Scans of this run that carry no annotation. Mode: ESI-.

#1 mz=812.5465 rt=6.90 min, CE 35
peak_mz = { 697.8848, 671.1050, 251.7235, 488.0250, 347.6513, 242.8593, 153.8737, 147.8635, 122.0766, 147.1864, 123.1516 };
rel_int = { 100.0, 95.8, 94.8, 94.6, 93.0, 87.5, 71.2, 67.8, 66.3, 62.7, 54.7 };

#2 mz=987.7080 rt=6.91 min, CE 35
peak_mz = { 281.2466, 987.7142, 336.8031, 420.4202, 102.9767, 97.0641 };
rel_int = { 100.0, 71.6, 55.3, 42.3, 31.1, 23.2 };

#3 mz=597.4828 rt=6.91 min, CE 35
peak_mz = { 310.2733, 339.7323, 508.5466, 243.8282, 231.9044, 507.4430, 255.8542 };
rel_int = { 100.0, 31.2, 30.8, 30.5, 30.0, 29.0, 25.1 };

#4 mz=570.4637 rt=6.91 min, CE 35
peak_mz = { 392.2343, 524.3318, 391.2329, 570.4630, 480.2952, 81.8904, 297.7245, 390.6782, 326.7360, 123.0480, 498.0320 };
rel_int = { 100.0, 97.7, 45.0, 25.0, 23.4, 14.8, 14.8, 14.6, 13.1, 12.2, 12.1 };

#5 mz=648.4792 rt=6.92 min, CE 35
peak_mz = { 112.9849, 480.2954, 612.3920, 592.7182, 612.6609, 80.8821, 95.0397, 128.9072, 134.0126, 93.8729 };
rel_int = { 100.0, 20.2, 14.9, 11.2, 10.5, 10.2, 10.1, 9.5, 9.2, 8.4 };

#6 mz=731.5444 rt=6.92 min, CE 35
peak_mz = { 685.4381, 553.3409, 595.3876, 463.2906, 113.0245, 462.2880, 552.3387, 731.5476, 594.3843, 281.2490, 158.9752, 640.3123, 337.9169, 430.9102, 93.8873, 292.1717, 161.2060 };
rel_int = { 100.0, 76.6, 73.7, 66.4, 52.6, 36.6, 20.8, 11.8, 10.1, 8.7, 6.9, 6.9, 6.0, 6.0, 5.7, 5.7, 5.0 };

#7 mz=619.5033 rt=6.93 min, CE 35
peak_mz = { 573.3441, 483.2971, 301.0402, 466.6684, 393.7713 };
rel_int = { 100.0, 72.2, 65.1, 50.1, 48.8 };

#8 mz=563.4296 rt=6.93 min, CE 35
peak_mz = { 563.4309, 139.0761, 434.5069, 423.0017, 538.8306, 253.9809, 216.9407 };
rel_int = { 100.0, 31.8, 30.5, 28.8, 27.8, 27.8, 27.3 };

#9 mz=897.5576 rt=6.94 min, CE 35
peak_mz = { 112.9849, 701.5620, 207.2182, 147.1679, 410.7331, 729.2036, 285.6872, 223.1476, 98.8577 };
rel_int = { 100.0, 66.2, 43.9, 42.2, 42.1, 41.4, 39.0, 34.7, 18.9 };

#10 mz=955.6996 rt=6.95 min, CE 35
peak_mz = { 909.6464, 255.2310, 887.6107, 255.3078, 282.2865, 226.2045, 328.1249, 281.2478, 244.7742, 336.6855, 214.9493, 168.1503, 151.9707, 106.1064, 127.8622, 128.9068, 108.8506 };
rel_int = { 100.0, 87.6, 71.4, 47.6, 47.0, 44.8, 43.8, 42.5, 42.1, 39.4, 37.1, 37.0, 36.8, 31.5, 28.9, 28.4, 26.3 };

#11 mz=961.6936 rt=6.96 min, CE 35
peak_mz = { 961.6995, 281.2466, 396.7562, 323.3103, 783.9747, 887.3676, 156.1904, 136.9869 };
rel_int = { 100.0, 86.4, 72.2, 70.9, 69.6, 68.8, 64.4, 54.3 };

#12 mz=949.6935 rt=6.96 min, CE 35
peak_mz = { 949.6830, 281.2470, 129.0549, 255.2313, 763.6054, 819.6321, 700.6008, 125.0967, 499.3625, 507.5704, 367.2074, 355.0681, 129.0596, 131.8410 };
rel_int = { 100.0, 73.6, 66.6, 66.2, 51.5, 27.8, 18.0, 17.9, 15.0, 14.8, 13.6, 13.1, 12.6, 10.5 };

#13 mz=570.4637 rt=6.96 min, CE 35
peak_mz = { 392.2346, 524.3314, 391.2326, 480.2961, 413.6543, 352.2406, 77.0350, 83.0753, 161.1866, 156.9872 };
rel_int = { 100.0, 56.1, 40.2, 13.7, 12.0, 11.5, 11.4, 11.3, 10.0, 9.9 };

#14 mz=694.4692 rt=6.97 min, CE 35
peak_mz = { 158.9745, 100.9329, 115.9200, 648.5341, 560.2144, 380.4111, 309.6957, 620.4714, 163.8129, 612.1894, 499.5989, 147.1411, 260.3120, 374.2322 };
rel_int = { 100.0, 82.9, 54.8, 28.0, 20.1, 17.5, 16.4, 16.2, 15.4, 15.4, 15.4, 15.3, 15.1, 15.1 };

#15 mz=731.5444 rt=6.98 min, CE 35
peak_mz = { 685.4387, 553.3407, 463.2895, 595.3882, 462.2879, 113.0244, 552.3387, 731.5450, 594.3863, 100.9333, 158.9751, 623.3580, 376.2406, 375.2386, 342.8894, 396.6666, 203.2215, 223.8672 };
rel_int = { 100.0, 60.8, 53.4, 52.6, 30.8, 18.8, 16.8, 10.3, 9.7, 7.0, 6.1, 5.9, 5.7, 5.7, 5.3, 5.2, 5.0, 4.7 };

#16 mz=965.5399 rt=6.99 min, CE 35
peak_mz = { 255.2316, 281.2464, 178.8901, 547.8069, 212.8417, 305.1385, 498.8044, 215.1138, 112.9849, 114.8603, 102.0926 };
rel_int = { 100.0, 57.7, 37.4, 35.8, 33.5, 33.0, 32.4, 30.5, 27.3, 19.8, 18.4 };

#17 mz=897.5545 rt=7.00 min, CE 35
peak_mz = { 112.9849, 701.5543, 474.1824, 541.4315, 265.1873, 372.0794, 775.6832, 533.0787, 459.2618, 291.9390, 597.3553, 190.9795, 275.8485, 121.1250, 115.9768, 119.0650, 113.0631, 110.1419 };
rel_int = { 100.0, 30.6, 30.2, 26.3, 24.3, 24.3, 24.1, 24.0, 23.9, 22.6, 21.9, 21.7, 21.3, 16.9, 16.4, 16.0, 16.0, 14.6 };

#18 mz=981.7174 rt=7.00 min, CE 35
peak_mz = { 255.2314, 297.2422, 295.2260, 281.2473, 293.2112, 915.6332, 402.3279, 234.0473, 509.1113, 171.1019, 171.2007, 145.0432, 119.0294, 110.0712, 100.9326 };
rel_int = { 100.0, 28.0, 23.9, 23.2, 18.1, 16.1, 15.0, 13.9, 13.3, 12.0, 11.9, 11.1, 9.7, 8.0, 7.6 };

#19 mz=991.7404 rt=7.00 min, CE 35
peak_mz = { 281.2469, 295.2262, 819.5947, 865.6179, 980.0735, 255.2314, 594.6729, 592.6697, 355.8341, 565.7013, 300.7565, 245.2236, 253.3192, 141.0435, 144.9729, 107.9763 };
rel_int = { 100.0, 27.3, 19.6, 18.2, 16.2, 16.2, 15.3, 15.2, 15.0, 14.1, 14.1, 13.0, 12.4, 10.8, 9.8, 8.6 };

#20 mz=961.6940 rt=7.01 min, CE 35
peak_mz = { 679.6968, 442.7204, 465.2153, 281.2467, 363.0823, 327.7116, 214.1053, 199.0369, 183.1503 };
rel_int = { 100.0, 80.4, 79.7, 75.5, 75.3, 75.2, 70.8, 67.2, 63.0 };

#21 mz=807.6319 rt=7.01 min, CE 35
peak_mz = { 169.1223, 281.2469, 255.2314, 544.3900, 282.2502, 170.1257, 570.4058, 256.2350, 762.4228, 171.1015, 762.6166, 630.3165, 569.4045, 543.3907, 672.3587, 305.1570, 630.5215, 612.8820 };
rel_int = { 100.0, 36.1, 35.0, 22.4, 20.7, 20.6, 20.4, 19.8, 14.6, 12.6, 12.5, 11.1, 10.7, 10.3, 6.2, 5.8, 5.8, 5.0 };

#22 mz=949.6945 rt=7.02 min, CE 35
peak_mz = { 819.6323, 281.2470, 949.6896, 255.2315, 763.6047, 129.0550, 555.3882, 125.0963, 243.1226, 225.1119, 181.1222, 187.0968, 499.3630, 851.5620, 525.3804, 312.8980, 343.6949, 271.8417 };
rel_int = { 100.0, 79.2, 73.6, 66.2, 60.5, 40.7, 26.7, 26.3, 20.1, 17.1, 16.5, 14.3, 11.8, 10.9, 10.7, 10.2, 9.8, 9.6 };

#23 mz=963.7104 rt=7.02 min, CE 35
peak_mz = { 255.2313, 281.2473, 917.6898, 472.9940, 648.5055, 484.3026, 651.0223, 678.9952, 245.9857, 181.1990, 143.9002, 125.9951, 116.1244, 136.9638, 115.9761 };
rel_int = { 100.0, 42.5, 37.0, 35.6, 34.1, 34.0, 33.9, 30.8, 29.9, 28.5, 24.7, 23.6, 23.1, 20.9, 20.1 };

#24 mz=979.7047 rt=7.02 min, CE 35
peak_mz = { 255.2315, 281.2475, 794.6139, 915.6876, 297.2427, 558.6667, 238.9247, 448.7502, 571.0833, 255.2834, 550.9547, 461.8408, 268.3245, 127.0052, 149.9978, 128.0898, 99.0125, 97.8545 };
rel_int = { 100.0, 27.1, 24.1, 23.9, 21.1, 21.0, 20.1, 19.7, 19.3, 19.3, 17.9, 17.2, 17.2, 14.8, 13.9, 11.9, 10.4, 9.4 };

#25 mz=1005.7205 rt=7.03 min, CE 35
peak_mz = { 281.2469, 937.5831, 295.2261, 297.2425, 640.9396, 460.3394, 698.8464, 545.0330, 504.3518, 427.0287, 513.1146, 286.3000, 282.6981, 508.7769, 214.7670, 121.9180, 457.3964, 136.9397 };
rel_int = { 100.0, 31.9, 27.8, 22.5, 21.0, 20.1, 19.9, 19.2, 18.8, 18.8, 18.3, 17.8, 17.5, 17.5, 17.3, 17.2, 17.2, 15.2 };

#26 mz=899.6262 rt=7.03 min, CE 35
peak_mz = { 281.2477, 775.4437, 802.3004, 511.2898, 300.9437, 189.8048, 247.3051, 253.2842, 340.8910, 125.0436, 121.0812 };
rel_int = { 100.0, 99.1, 98.6, 96.3, 92.3, 81.9, 80.8, 80.3, 76.6, 59.1, 56.7 };

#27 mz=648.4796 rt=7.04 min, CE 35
peak_mz = { 112.9848, 480.2968, 612.3907, 609.0540, 282.2783, 409.8149, 109.0155, 337.8635 };
rel_int = { 100.0, 88.7, 85.8, 50.5, 46.0, 45.6, 42.3, 39.0 };

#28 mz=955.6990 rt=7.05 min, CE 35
peak_mz = { 909.6420, 255.2317, 281.2466, 887.6248, 640.5317, 777.5485, 795.3740, 380.3666, 233.7766, 191.0695, 372.3881, 204.8699, 114.9049, 106.0981, 101.8609 };
rel_int = { 100.0, 93.1, 82.5, 60.4, 45.3, 41.8, 41.3, 37.7, 35.7, 35.1, 34.4, 29.6, 23.6, 19.6, 18.8 };

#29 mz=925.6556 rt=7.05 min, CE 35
peak_mz = { 255.2317, 313.6652, 389.3124, 165.2165, 125.0960, 122.9921, 115.9194, 96.9425 };
rel_int = { 100.0, 86.3, 82.9, 73.2, 62.7, 60.2, 50.6, 43.9 };

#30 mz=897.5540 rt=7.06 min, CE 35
peak_mz = { 209.0510, 206.1556, 380.2343, 160.8298, 97.9501 };
rel_int = { 100.0, 95.1, 88.9, 70.2, 47.3 };

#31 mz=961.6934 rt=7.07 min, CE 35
peak_mz = { 281.2478, 474.4566, 880.0007, 856.6002, 738.1789, 906.5968, 241.2243, 342.8724, 814.1391, 147.0540, 171.1635, 187.9762, 146.8283, 107.9976 };
rel_int = { 100.0, 93.8, 92.3, 81.5, 80.7, 75.2, 75.1, 73.2, 70.6, 58.8, 58.6, 56.3, 51.4, 47.9 };

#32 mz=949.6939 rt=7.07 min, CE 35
peak_mz = { 819.6312, 763.6056, 255.2314, 949.6880, 281.2474, 555.3882, 125.0964, 225.1125, 129.0549, 181.1224, 499.3610, 187.0962, 243.1223, 924.6167, 856.1329, 525.3779, 255.9005, 163.1121 };
rel_int = { 100.0, 67.6, 65.8, 62.2, 61.7, 32.2, 29.9, 29.7, 27.8, 21.4, 18.8, 15.9, 13.7, 12.2, 11.9, 11.7, 10.8, 10.7 };

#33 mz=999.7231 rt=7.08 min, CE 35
peak_mz = { 255.2315, 999.7133, 281.2475, 295.2264, 297.2412, 721.7202, 116.0183, 106.0228 };
rel_int = { 100.0, 86.6, 47.5, 38.2, 25.0, 23.7, 14.0, 13.8 };

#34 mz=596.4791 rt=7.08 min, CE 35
peak_mz = { 451.4408, 368.3973, 241.9545, 183.9786, 191.8914, 316.8503 };
rel_int = { 100.0, 99.0, 97.6, 95.9, 94.1, 93.5 };

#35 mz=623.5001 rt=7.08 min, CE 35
peak_mz = { 173.4047, 147.3135, 147.3038, 147.2950, 147.3222, 147.3416, 147.3318, 108.6427, 354.0574, 84.7189, 147.3491, 153.6100, 150.4043, 81.6710, 213.7634, 147.3564, 305.6375, 219.4750 };
rel_int = { 100.0, 66.4, 29.5, 24.5, 24.1, 21.0, 19.4, 15.1, 14.9, 14.6, 14.5, 14.4, 14.1, 13.8, 13.4, 13.3, 13.2, 13.2 };

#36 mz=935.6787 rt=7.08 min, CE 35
peak_mz = { 913.3174, 508.2975, 168.1015, 108.1288 };
rel_int = { 100.0, 87.7, 65.7, 42.3 };

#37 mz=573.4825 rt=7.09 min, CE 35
peak_mz = { 249.8631, 236.8541, 435.2193, 543.8488, 505.2860, 327.7183, 154.0585, 188.0761, 249.0388 };
rel_int = { 100.0, 88.9, 88.2, 86.8, 83.4, 78.8, 76.3, 76.1, 71.6 };

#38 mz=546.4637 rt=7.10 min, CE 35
peak_mz = { 173.4094, 500.3076, 147.3108, 482.2960, 147.3208, 173.4004, 147.3303, 147.3009, 147.3389, 147.2914, 147.2828, 123.4784, 209.4680, 93.0406 };
rel_int = { 100.0, 62.9, 60.2, 46.2, 40.3, 35.2, 28.8, 23.7, 21.1, 20.8, 16.7, 16.4, 16.4, 15.7 };

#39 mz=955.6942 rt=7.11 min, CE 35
peak_mz = { 887.6180, 255.2315, 909.6469, 819.6381, 777.5451, 281.2475, 593.6389, 705.0784, 181.1224, 197.1209, 211.9405, 171.1015, 112.9854, 99.0902, 95.9982 };
rel_int = { 100.0, 78.3, 41.8, 37.9, 36.0, 29.0, 23.2, 21.8, 20.9, 19.7, 19.5, 19.5, 16.2, 13.0, 10.9 };

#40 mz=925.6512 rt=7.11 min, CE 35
peak_mz = { 255.2316, 259.7675, 227.1859, 803.1280, 544.7781, 411.9199, 179.8420, 168.9005, 448.4848, 150.0808, 108.0709, 123.1203, 96.0121, 100.1185 };
rel_int = { 100.0, 77.1, 75.0, 74.7, 73.9, 72.2, 70.0, 67.6, 65.7, 61.9, 59.2, 57.9, 48.0, 45.5 };

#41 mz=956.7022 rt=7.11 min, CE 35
peak_mz = { 281.2472, 913.7057, 255.2317, 838.0919, 531.5114, 141.9055, 450.5300, 726.8584, 687.1330, 628.7532, 195.0150, 262.0779, 307.7716, 128.9897, 117.1481, 107.8587 };
rel_int = { 100.0, 44.8, 25.5, 24.8, 23.3, 23.1, 22.7, 22.5, 21.6, 21.5, 21.2, 20.5, 19.5, 14.6, 13.9, 13.3 };

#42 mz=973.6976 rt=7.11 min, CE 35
peak_mz = { 281.2472, 255.2317, 843.6376, 606.7670, 741.7740, 530.7587, 410.3669, 618.9879, 336.6993, 511.0089, 295.7615, 222.7778, 336.2510, 507.7565, 113.0239, 401.4565, 127.0393, 233.0819 };
rel_int = { 100.0, 31.3, 27.6, 21.3, 18.5, 18.0, 17.7, 17.4, 17.3, 17.1, 17.1, 17.0, 16.5, 15.9, 15.7, 15.4, 15.1, 14.7 };

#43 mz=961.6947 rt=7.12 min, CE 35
peak_mz = { 253.2157, 281.2468, 293.2108, 255.2321, 735.7709, 259.1915, 279.2311, 333.3461, 316.2755, 286.0351, 632.1609, 257.3036, 346.7748, 707.3864, 217.9548, 171.1014, 242.8628, 218.8768 };
rel_int = { 100.0, 60.7, 47.8, 41.1, 30.7, 29.5, 26.4, 25.3, 24.4, 24.3, 24.2, 23.6, 23.3, 23.3, 22.3, 21.7, 21.5, 20.2 };

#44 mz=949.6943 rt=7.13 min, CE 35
peak_mz = { 819.6305, 949.6869, 255.2314, 281.2469, 763.6077, 129.0549, 125.0964, 499.3624, 181.1221, 225.1117, 243.1222, 327.0727, 525.3776, 555.3875, 581.4036, 639.3398, 187.0970, 253.2163 };
rel_int = { 100.0, 87.2, 74.3, 64.6, 43.1, 28.2, 26.0, 20.8, 19.0, 16.9, 15.8, 13.6, 12.8, 12.3, 10.4, 10.4, 9.7, 9.6 };

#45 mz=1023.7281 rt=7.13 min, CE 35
peak_mz = { 281.2470, 283.2637, 255.2318, 407.3271, 297.2404, 471.1320, 287.8730, 175.9472, 223.0279, 110.8558, 151.8100, 126.0873, 107.9664 };
rel_int = { 100.0, 23.6, 22.7, 21.3, 20.5, 18.8, 16.4, 16.2, 16.1, 14.5, 14.1, 13.5, 11.0 };

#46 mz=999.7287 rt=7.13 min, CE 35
peak_mz = { 255.2315, 295.2262, 297.2420, 169.1224, 281.2476, 307.1891, 279.2320, 309.2055, 187.0966, 338.3767, 389.0682, 327.2159, 279.3099, 104.0548 };
rel_int = { 100.0, 30.0, 28.0, 20.8, 14.8, 10.4, 9.3, 8.1, 6.7, 5.8, 5.7, 5.6, 5.5, 3.0 };

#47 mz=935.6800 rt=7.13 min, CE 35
peak_mz = { 227.2005, 294.2137, 281.2476, 228.2027, 392.8613, 689.6821, 245.0951, 194.9867, 150.0163, 170.9973, 134.8855 };
rel_int = { 100.0, 86.1, 65.1, 55.0, 51.8, 51.7, 49.3, 42.4, 41.4, 40.3, 35.0 };

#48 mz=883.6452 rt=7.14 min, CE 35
peak_mz = { 705.4965, 883.6567, 819.5768, 189.8629, 747.5663, 288.9037, 336.3348, 306.7565, 366.7096, 115.0497, 104.1206 };
rel_int = { 100.0, 67.9, 49.6, 36.6, 33.1, 32.8, 32.6, 32.5, 32.1, 22.4, 16.2 };

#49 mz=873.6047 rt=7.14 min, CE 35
peak_mz = { 807.6264, 281.2464, 561.1080, 404.7346, 628.1519, 659.3777, 410.8213, 543.7156, 481.6964, 590.3704, 206.9405, 356.4267, 171.9523, 254.7497, 144.0679, 157.9130, 136.8445, 124.1459 };
rel_int = { 100.0, 68.3, 31.9, 30.3, 30.0, 28.6, 27.4, 26.9, 26.5, 26.4, 26.0, 25.8, 24.8, 24.6, 22.5, 21.5, 19.7, 18.0 };

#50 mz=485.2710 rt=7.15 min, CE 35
peak_mz = { 485.2714, 116.9279, 100.9330, 115.9201, 153.0220, 405.0400, 334.0341, 264.7657, 281.7170, 250.2158, 129.9427 };
rel_int = { 100.0, 93.9, 65.8, 47.7, 42.6, 15.8, 14.6, 13.8, 13.4, 13.3, 12.8 };

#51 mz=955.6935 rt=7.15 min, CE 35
peak_mz = { 887.6190, 819.6298, 255.2310, 281.2466, 909.6460, 955.6891, 777.5379, 321.9717, 510.2283, 726.0941, 468.0539, 375.7331, 229.8630, 112.9850, 277.7007, 227.2524, 328.3555, 150.0047 };
rel_int = { 100.0, 34.4, 34.4, 27.8, 26.8, 19.5, 14.9, 12.3, 12.1, 12.0, 12.0, 11.8, 11.2, 10.3, 10.0, 9.8, 9.4, 7.4 };

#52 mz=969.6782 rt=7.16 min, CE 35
peak_mz = { 255.2312, 358.0815, 387.8272, 379.1745, 808.1609, 199.0678, 239.9317, 115.0176 };
rel_int = { 100.0, 79.9, 69.4, 68.7, 68.1, 64.2, 62.8, 53.1 };

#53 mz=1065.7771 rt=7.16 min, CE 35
peak_mz = { 281.2467, 653.6917, 632.1649, 293.2088, 575.4922, 238.0800, 138.8714, 574.0702, 428.7384, 374.7301, 138.0494, 133.0647, 136.8307 };
rel_int = { 100.0, 74.7, 68.6, 59.7, 59.5, 58.0, 57.9, 56.8, 52.6, 52.5, 47.3, 44.1, 42.0 };

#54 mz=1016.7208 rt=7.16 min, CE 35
peak_mz = { 544.4580, 1016.7093, 463.5073, 382.0608, 314.7886, 454.1370, 178.8772, 313.0898, 135.0635, 182.9444, 115.1189, 113.9562, 99.8758 };
rel_int = { 100.0, 93.6, 80.0, 76.1, 74.6, 72.3, 71.9, 66.3, 63.1, 61.0, 59.8, 50.5, 39.1 };

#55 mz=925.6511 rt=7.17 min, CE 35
peak_mz = { 308.1914, 227.2009, 557.6758, 284.6846, 189.1639, 279.2554 };
rel_int = { 100.0, 93.5, 89.5, 84.3, 80.4, 79.5 };

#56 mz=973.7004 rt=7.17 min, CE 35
peak_mz = { 843.6317, 281.2472, 973.6944, 255.2317, 795.5588, 127.0394, 705.6419, 238.9724, 206.0860, 131.8816, 131.0864, 112.0137, 107.9133 };
rel_int = { 100.0, 74.0, 29.2, 24.7, 20.1, 16.0, 11.1, 9.3, 8.8, 8.0, 7.8, 6.9, 6.2 };

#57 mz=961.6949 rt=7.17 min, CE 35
peak_mz = { 253.2159, 293.2107, 281.2466, 295.2261, 255.2316, 721.7347, 778.3947, 632.4134, 140.8275, 166.8345, 138.0495, 139.0054, 104.8968, 99.8617 };
rel_int = { 100.0, 73.2, 46.2, 36.1, 25.2, 18.2, 16.5, 16.5, 14.1, 13.9, 10.6, 10.1, 8.6, 7.8 };

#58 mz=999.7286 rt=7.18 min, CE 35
peak_mz = { 255.2317, 297.2421, 295.2268, 169.1224, 281.2464, 155.1064, 654.9566, 207.9286, 947.9564, 422.7304, 291.1955, 328.7357, 308.7562, 465.7987, 189.1131, 118.9152, 100.9971 };
rel_int = { 100.0, 33.5, 29.5, 25.9, 19.5, 18.0, 10.5, 10.0, 9.7, 9.6, 9.6, 9.5, 9.2, 9.1, 9.0, 5.4, 5.4 };

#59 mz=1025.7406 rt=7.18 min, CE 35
peak_mz = { 281.2469, 255.2317, 640.9021, 884.3976, 153.1934, 170.2228, 139.1524, 138.1669, 119.0303, 111.0811 };
rel_int = { 100.0, 34.4, 34.3, 32.7, 27.2, 26.9, 25.8, 23.2, 22.6, 22.3 };

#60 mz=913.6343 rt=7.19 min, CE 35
peak_mz = { 845.6468, 913.6373, 281.2468, 181.1225, 581.4050, 225.1120, 215.9999, 587.6740, 281.6992, 249.8341, 277.3360, 908.7693, 192.8874, 179.9502, 142.0279, 106.9434, 113.9910, 122.1314 };
rel_int = { 100.0, 95.1, 51.9, 30.8, 24.6, 13.7, 11.1, 10.9, 10.7, 10.7, 10.4, 10.4, 8.9, 8.8, 8.3, 8.2, 6.6, 6.5 };

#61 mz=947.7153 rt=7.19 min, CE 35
peak_mz = { 281.2471, 255.2321, 819.6281, 655.1438, 381.3645, 187.0967, 155.9096, 235.1841, 170.8277, 95.1261, 113.8429, 97.9280 };
rel_int = { 100.0, 94.3, 54.3, 30.1, 30.1, 25.6, 24.8, 24.7, 24.1, 19.4, 16.0, 15.2 };

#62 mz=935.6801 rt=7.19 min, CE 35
peak_mz = { 227.1999, 281.2465, 395.7251, 404.1663, 261.8136, 149.0454, 116.9247, 95.9820, 97.9963 };
rel_int = { 100.0, 84.5, 67.9, 49.2, 48.6, 39.8, 36.6, 28.9, 28.6 };

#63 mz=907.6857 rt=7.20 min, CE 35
peak_mz = { 861.6448, 255.2318, 735.5718, 281.2472, 907.6816, 765.5869, 115.0758, 242.0828, 451.7571, 376.0758, 515.0195, 447.0352, 813.5424, 567.5975, 455.9148, 197.1415, 110.9693, 114.0771 };
rel_int = { 100.0, 56.7, 53.4, 52.5, 52.0, 38.2, 30.7, 24.4, 23.9, 23.7, 23.7, 23.2, 22.9, 22.1, 21.4, 20.0, 18.2, 17.1 };

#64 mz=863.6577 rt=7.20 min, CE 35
peak_mz = { 863.6570, 281.2470, 817.6153, 454.4771, 241.1009, 264.7893, 385.6866, 113.0655, 94.9483, 101.0276 };
rel_int = { 100.0, 42.9, 16.0, 10.6, 8.2, 7.5, 7.3, 4.8, 4.3, 4.2 };

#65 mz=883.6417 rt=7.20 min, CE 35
peak_mz = { 705.4962, 767.9446, 443.2816, 229.0666, 290.0143, 184.1567, 192.8013, 111.9017 };
rel_int = { 100.0, 75.7, 72.9, 66.5, 64.4, 58.3, 56.9, 41.5 };

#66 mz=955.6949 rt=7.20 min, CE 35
peak_mz = { 887.6172, 909.6429, 255.2316, 819.6294, 955.6899, 281.2467, 777.5400, 797.2102, 212.2023, 244.8994, 428.1183, 104.9834 };
rel_int = { 100.0, 70.7, 39.4, 39.4, 35.4, 33.2, 29.7, 25.2, 25.1, 24.8, 24.4, 17.5 };

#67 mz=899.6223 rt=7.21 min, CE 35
peak_mz = { 831.6328, 899.6310, 281.2465, 791.1500, 468.9536, 185.1169, 227.9737, 508.8521, 208.0291, 145.8933, 118.9676, 109.0855, 109.0540, 95.0071 };
rel_int = { 100.0, 61.9, 49.3, 23.8, 21.4, 19.7, 19.5, 19.4, 18.3, 18.1, 14.2, 13.0, 11.1, 9.2 };

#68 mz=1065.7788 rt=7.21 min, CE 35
peak_mz = { 281.2479, 770.2463, 596.2658, 964.8244, 274.8922, 222.2523, 395.4196, 142.0891, 115.9320, 108.0256 };
rel_int = { 100.0, 54.4, 53.5, 47.9, 46.1, 46.0, 45.2, 37.9, 28.0, 25.2 };

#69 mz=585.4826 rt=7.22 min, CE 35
peak_mz = { 139.0062, 581.0258, 178.1150, 283.9847, 433.1138 };
rel_int = { 100.0, 96.2, 93.3, 87.7, 84.7 };

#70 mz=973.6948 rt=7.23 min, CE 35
peak_mz = { 843.6316, 281.2466, 795.5631, 794.5638, 392.0312, 557.5203, 763.3728, 255.2307, 188.7717, 152.9056, 164.0734, 117.0859 };
rel_int = { 100.0, 67.4, 42.1, 34.0, 30.0, 28.5, 28.0, 24.6, 22.0, 21.8, 20.8, 15.4 };

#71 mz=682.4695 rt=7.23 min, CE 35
peak_mz = { 158.9744, 100.9329, 115.9199, 376.2441, 415.2415, 247.0521, 539.6929, 571.1865, 472.4916, 104.0475, 398.1443 };
rel_int = { 100.0, 96.3, 49.2, 4.8, 4.5, 4.5, 4.3, 4.2, 4.0, 3.8, 3.8 };

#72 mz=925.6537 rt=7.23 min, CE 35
peak_mz = { 787.6480, 576.9553, 172.8307, 139.0622, 168.1118, 96.9595 };
rel_int = { 100.0, 89.0, 72.3, 68.2, 59.8, 44.2 };

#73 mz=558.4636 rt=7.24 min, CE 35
peak_mz = { 558.4639, 233.1357, 118.1472, 445.0331, 275.3326, 183.8298, 270.9254, 323.3037, 267.8767 };
rel_int = { 100.0, 47.3, 39.2, 38.9, 38.8, 37.6, 37.4, 36.7, 36.1 };

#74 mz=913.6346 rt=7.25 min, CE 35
peak_mz = { 913.6357, 281.2470, 845.6467, 867.5971, 243.1221, 181.1229, 581.4036, 749.9498, 225.1118, 207.1020, 599.1174, 879.0698, 296.2539, 765.2927, 344.3902, 340.2619, 211.8327, 182.8477 };
rel_int = { 100.0, 63.7, 37.7, 24.8, 23.8, 22.5, 16.0, 14.2, 14.1, 13.8, 13.8, 13.7, 12.8, 12.7, 12.6, 12.4, 11.3, 10.7 };

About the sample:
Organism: Homo sapiens
MS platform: Obitrap ID-X Tribrid
Material: tibial bone
Decomposition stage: Fresh
Clinical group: deceased body donor
Time: 2-10 days (fresh, pre-placement)
Method: HILIC, negative ESI, metabolomics
Project: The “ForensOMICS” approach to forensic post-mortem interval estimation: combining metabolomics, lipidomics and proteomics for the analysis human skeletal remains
